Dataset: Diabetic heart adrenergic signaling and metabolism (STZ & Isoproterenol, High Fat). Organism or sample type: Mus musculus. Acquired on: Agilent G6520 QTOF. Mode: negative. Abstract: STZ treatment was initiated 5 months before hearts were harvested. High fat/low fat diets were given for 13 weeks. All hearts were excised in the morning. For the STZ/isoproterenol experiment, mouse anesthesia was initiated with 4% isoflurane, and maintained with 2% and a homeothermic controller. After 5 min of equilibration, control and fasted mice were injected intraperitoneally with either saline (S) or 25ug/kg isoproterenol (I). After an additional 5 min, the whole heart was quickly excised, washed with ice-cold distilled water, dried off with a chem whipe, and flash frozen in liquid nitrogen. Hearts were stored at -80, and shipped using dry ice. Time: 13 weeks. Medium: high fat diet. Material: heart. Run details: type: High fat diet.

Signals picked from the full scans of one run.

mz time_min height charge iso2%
194.896 19.51 2.1e3 - -
420.974 19.54 1.6e3 - -
272.868 19.54 1.3e3 - -
116.949 19.54 8.8e2 - -
312.887 19.54 8.5e2 - -
583.034 19.56 2.9e3 1 -
493.002 19.56 1.6e3 - -
420.978 19.56 1.6e3 - -
487.257 19.56 9.5e2 - -
478.963 19.57 3.3e3 1 -
283.248 19.57 1.6e3 1 -
280.009 19.57 1.1e3 - -
538.926 19.57 9.2e2 - -
400.986 19.59 2.9e3 - -
236.010 19.59 2.7e3 - -
709.081 19.59 2.0e3 - -
386.016 19.59 1.5e3 1 -
504.055 19.59 1.4e3 - -
647.040 19.59 1.1e3 - -
344.992 19.61 2.4e3 - -
382.973 19.61 1.5e3 - -
386.012 19.61 1.3e3 1 -
380.967 19.61 1.1e3 - -
171.056 19.62 2.3e3 - -
360.965 19.62 1.2e3 - -
893.119 19.62 1.0e3 - -
489.251 19.62 8.7e2 - -
272.074 19.64 3.8e3 - -
935.146 19.64 1.4e3 1 31
295.078 19.66 1.6e3 - -
661.098 19.66 1.4e3 - -
338.030 19.66 1.4e3 - -
127.067 19.66 1.3e3 - -
693.033 19.66 1.0e3 - -
687.025 19.66 9.0e2 - -
671.053 19.67 3.2e3 1 28
288.932 19.69 4.8e3 - -
655.081 19.69 3.3e3 1 22
455.076 19.69 2.8e3 1 -
366.909 19.69 2.0e3 - -
